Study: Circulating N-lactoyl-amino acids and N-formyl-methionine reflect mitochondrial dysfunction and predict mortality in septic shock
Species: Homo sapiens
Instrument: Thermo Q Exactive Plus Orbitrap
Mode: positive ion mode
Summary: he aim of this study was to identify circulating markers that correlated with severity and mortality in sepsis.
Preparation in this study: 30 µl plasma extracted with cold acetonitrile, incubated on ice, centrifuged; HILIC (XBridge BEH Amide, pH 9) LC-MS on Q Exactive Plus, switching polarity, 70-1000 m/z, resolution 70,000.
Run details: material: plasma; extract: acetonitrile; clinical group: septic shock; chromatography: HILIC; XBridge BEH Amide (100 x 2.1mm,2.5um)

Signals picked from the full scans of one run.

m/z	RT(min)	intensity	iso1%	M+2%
361.020	7.75	7.0e4	-	-
233.150	7.78	7.1e4	-	-
188.139	7.82	5.4e5	9	-
279.686	7.82	1.2e5	34	-
164.930	7.84	6.0e5	-	-
174.124	7.84	2.0e5	-	-
284.889	7.84	6.6e4	-	-
289.151	7.91	1.6e5	11	-
142.948	7.93	6.5e5	-	-
180.904	7.93	1.6e5	-	-
293.171	7.93	1.4e5	14	-
239.139	7.93	1.1e5	13	-
262.907	7.93	1.0e5	-	-
224.139	7.93	9.3e4	-	-
189.135	7.95	9.2e5	8	-
119.090	8.02	8.3e4	-	-
114.091	8.06	4.8e5	-	-
175.104	8.06	7.0e4	-	-
88.076	8.08	5.6e5	-	-
197.101	8.08	4.1e5	8	4
219.083	8.08	1.7e5	-	-
176.116	8.10	7.2e5	7	4
127.098	8.10	5.5e5	7	-
158.092	8.10	2.8e5	8	-
177.061	8.10	1.3e5	-	-
145.108	8.10	7.9e4	-	-
213.075	8.10	6.3e4	-	-
157.108	8.10	6.0e4	-	-
123.594	8.10	5.9e4	-	-
130.097	8.12	1.2e6	5	-
252.134	8.12	1.1e6	11	-
112.087	8.12	1.2e5	-	-
85.076	8.12	8.4e4	-	-
99.067	8.14	6.5e4	-	-
175.196	8.14	6.1e4	-	-
175.131	8.14	5.8e4	-	-
70.065	8.16	2.4e5	8	-
183.110	8.16	9.8e4	-	-
231.069	8.16	9.2e4	-	-
113.107	8.16	8.0e4	-	-
297.041	8.16	6.2e4	-	-
191.139	8.19	2.1e5	10	-
98.096	8.19	1.9e5	-	-
359.164	8.19	9.8e4	-	-
115.087	8.21	1.1e6	5	-
191.077	8.21	1.1e6	7	-
169.095	8.21	1.1e6	6	-
102.091	8.21	9.3e5	7	-
148.116	8.21	9.0e5	3	-
128.071	8.21	4.4e5	6	-
99.092	8.21	3.2e5	7	-
311.035	8.21	1.5e5	-	-
289.053	8.21	1.4e5	-	-
185.069	8.21	1.1e5	-	-
85.065	8.21	9.7e4	-	-
117.102	8.21	8.5e4	-	-
144.138	8.21	7.7e4	-	-
260.197	8.23	7.8e5	13	-
88.076	8.23	5.8e5	-	-
175.144	8.23	3.4e5	-	-
129.102	8.23	3.3e5	-	-
357.249	8.23	2.4e5	19	-
155.079	8.23	1.2e5	-	-
207.051	8.23	1.2e5	-	-
273.080	8.23	1.2e5	-	-
221.149	8.23	1.0e5	-	-
514.096	8.23	7.1e4	-	-
147.106	8.25	8.0e4	-	-
179.128	8.27	3.5e5	16	-
144.102	8.29	4.4e5	7	-
134.100	8.29	2.4e5	12	-
209.128	8.31	1.7e5	15	-
126.091	8.33	6.9e4	-	-
128.953	8.40	8.1e5	-	-
185.128	8.40	6.3e4	-	-
128.954	8.49	9.0e5	1	-
156.077	8.66	6.6e5	-	-
309.165	8.70	6.2e4	-	-
156.077	8.73	6.8e5	-	-
298.187	8.81	8.2e5	14	-
325.160	8.85	9.0e4	14	-
118.086	8.92	1.2e6	-	-
122.081	8.92	9.7e5	-	-
128.953	8.92	7.0e5	-	-
367.991	8.92	6.8e5	-	-
156.077	8.92	6.8e5	-	-
389.973	8.92	3.5e5	-	-
317.056	8.92	3.0e5	-	-
487.950	8.92	1.0e5	-	-
302.019	8.92	1.0e5	-	-
405.947	8.94	8.9e4	-	-
324.001	8.94	7.0e4	-	-
344.014	9.01	1.4e5	-	-
383.965	9.01	9.0e4	-	-
159.149	9.03	8.0e5	9	-
487.213	9.09	7.1e4	23	-
128.953	9.20	6.3e5	-	-
368.994	9.20	8.3e4	20	-
347.012	9.22	2.3e5	20	-
331.054	9.22	2.0e5	-	-
465.968	9.22	1.4e5	16	-
443.986	9.22	9.1e4	16	-
206.152	9.22	6.2e4	23	-
128.953	9.31	6.1e5	-	-
205.068	9.74	6.6e4	-	-
128.953	9.83	7.0e5	-	-
118.086	10.07	1.1e6	-	-
128.953	10.07	7.5e5	-	-
339.038	10.09	1.1e5	-	-
158.922	10.42	7.1e4	-	-
242.907	10.44	7.0e4	-	-
128.953	10.57	7.6e5	-	-
142.948	10.57	6.4e5	-	-
118.086	11.21	1.1e6	-	-
142.948	11.21	6.2e5	-	-
142.948	11.48	6.1e5	-	-
118.086	11.54	1.1e6	-	-
220.925	11.54	2.5e5	-	-
300.892	11.54	7.4e4	-	-
118.086	11.94	1.0e6	-	-
122.081	11.94	7.3e5	-	-
142.948	12.09	5.3e5	-	-
84.044	12.09	3.4e5	-	-
188.176	12.20	9.6e4	-	-
89.035	12.20	8.3e4	-	-
114.066	12.40	3.1e5	-	-
118.086	12.58	9.4e5	-	-
114.066	12.58	2.9e5	-	-
114.066	12.73	2.9e5	-	-
114.066	13.00	2.7e5	-	-
84.044	13.13	4.6e5	-	-
114.066	13.22	2.6e5	-	-
203.053	13.22	1.4e5	-	-
118.086	13.35	9.5e5	-	-
84.044	13.35	4.9e5	6	-
106.068	13.35	6.0e4	-	-
368.999	13.37	7.2e4	-	-
198.943	13.42	1.7e5	-	-
126.055	13.42	1.2e5	-	-
214.032	13.42	1.0e5	-	-
136.076	13.44	7.9e4	-	-
215.016	13.50	3.1e5	-	-
176.961	13.50	1.7e5	-	-
347.017	13.50	1.7e5	13	-
98.060	13.53	7.9e4	-	-
84.044	13.55	5.2e5	-	-
144.066	13.57	8.2e4	-	-
122.060	13.57	7.2e4	-	-
131.118	13.66	7.1e4	-	-
100.039	13.70	1.0e5	-	-
214.090	13.72	2.5e5	-	-
108.044	13.72	8.6e4	-	-
74.060	13.74	2.3e5	-	-
119.086	13.83	1.9e5	-	-
118.086	13.85	9.9e5	-	-
135.080	13.85	1.9e5	-	-
114.066	13.88	2.6e5	-	-
161.024	13.88	1.9e5	-	-
224.965	13.88	7.9e4	-	-
290.905	13.90	7.1e4	-	-
174.972	13.90	6.8e4	-	-
155.974	13.92	1.3e5	-	-
240.000	13.92	7.4e4	-	-
263.056	13.94	1.1e5	-	-
274.932	13.94	1.0e5	-	-
210.988	13.94	5.8e4	-	-
104.071	14.03	2.6e5	-	-
239.001	14.05	8.7e5	-	-
208.991	14.05	7.9e5	2	-
254.975	14.05	2.2e5	-	-
88.058	14.05	1.8e5	-	-
209.990	14.05	7.8e4	-	-
430.161	14.07	9.7e4	-	-
159.113	14.07	7.6e4	-	-
240.998	14.07	6.2e4	-	-
199.009	14.10	8.4e4	-	-
124.039	14.12	1.1e5	-	-
118.086	14.14	1.1e6	-	-
313.983	14.14	1.3e5	16	10
295.190	14.14	1.2e5	-	-
317.172	14.14	6.1e4	-	-
231.066	14.16	2.2e5	-	-
337.142	14.16	1.7e5	14	-
318.939	14.16	1.5e5	19	12
191.073	14.16	1.5e5	9	-
189.058	14.16	1.5e5	-	-
165.021	14.16	9.2e4	-	-
259.061	14.18	6.3e4	-	-
194.118	14.21	3.2e5	11	-
229.050	14.21	3.0e5	-	-
172.097	14.21	6.3e4	-	-
299.258	14.23	6.0e4	-	-
172.133	14.25	1.2e5	-	-
122.071	14.27	1.6e5	-	-
217.107	14.27	9.5e4	-	-
108.056	14.27	6.6e4	-	-
220.133	14.27	6.2e4	-	-
155.070	14.27	6.2e4	-	-
109.101	14.27	6.1e4	-	-
122.081	14.29	1.1e6	-	-
276.196	14.29	1.1e6	18	-
114.091	14.29	4.6e5	-	-
120.056	14.29	2.1e5	8	-
327.008	14.29	1.4e5	-	-
339.264	14.29	1.3e5	21	-
329.005	14.29	1.3e5	-	-
316.188	14.29	1.3e5	-	-
331.045	14.29	1.1e5	-	-
128.107	14.29	8.8e4	-	-
214.180	14.29	8.7e4	-	-
200.164	14.29	7.5e4	-	-
137.071	14.29	7.4e4	-	-
149.082	14.29	5.9e4	-	-
228.196	14.32	2.2e5	14	-
134.071	14.32	1.1e5	-	-
174.077	14.32	7.5e4	-	-
143.118	14.32	7.0e4	-	-
149.023	14.34	4.1e5	9	-
279.159	14.34	1.6e5	19	-
415.211	14.34	1.1e5	27	-
432.238	14.34	7.3e4	-	-
313.143	14.36	3.9e5	20	-
91.054	14.36	1.9e5	9	-
205.086	14.36	1.2e5	-	-
262.238	14.36	8.6e4	-	-
288.253	14.36	7.9e4	-	-
290.269	14.38	6.0e5	17	-
188.176	14.38	1.6e5	-	-
256.263	14.38	9.0e4	-	-
282.279	14.38	6.9e4	-	-
318.300	14.38	5.9e4	-	-
125.107	14.45	1.1e5	-	-
122.096	14.49	6.5e5	9	-
258.279	14.49	9.3e4	16	-
281.048	14.51	1.5e5	-	-
142.123	14.51	1.0e5	-	-
339.038	14.53	1.2e5	-	-
111.092	14.53	1.0e5	-	-
274.274	14.53	5.8e4	-	-
246.243	14.58	1.5e5	14	-
139.123	14.62	8.6e4	-	-
346.310	14.69	8.3e4	26	-
304.300	14.71	1.8e5	24	-
348.326	14.71	1.2e5	22	-
315.067	14.71	1.0e5	-	-
122.081	14.73	1.0e6	-	-
317.056	14.73	3.0e5	-	-
224.095	14.73	8.2e4	-	-
396.916	14.73	7.9e4	-	-
230.248	14.75	3.1e5	14	-
202.216	14.80	1.1e5	-	-
88.076	14.86	1.1e6	-	-
118.086	14.86	6.8e5	-	-
359.124	14.86	2.0e5	14	-
391.960	14.86	7.6e4	23	-
266.105	14.86	5.9e4	-	-
122.081	14.95	1.0e6	-	-
191.154	14.95	1.4e5	15	-
136.062	14.95	9.6e4	-	-
386.124	14.95	8.6e4	-	-
289.071	14.95	8.5e4	-	-
165.139	14.95	7.3e4	-	-
288.087	14.95	6.4e4	-	-
88.076	14.97	1.2e6	-	-
364.142	14.97	6.8e4	-	-
177.139	15.01	1.9e5	13	-
146.980	15.01	7.1e4	-	-
322.910	15.01	6.9e4	-	-
137.107	15.04	2.3e5	11	-
120.081	15.04	2.1e5	10	-
74.096	15.08	3.4e5	6	-
144.982	15.10	1.5e5	-	-
700.627	15.23	8.1e4	54	16
118.123	15.39	4.5e5	-	-
104.107	15.39	1.2e5	-	-
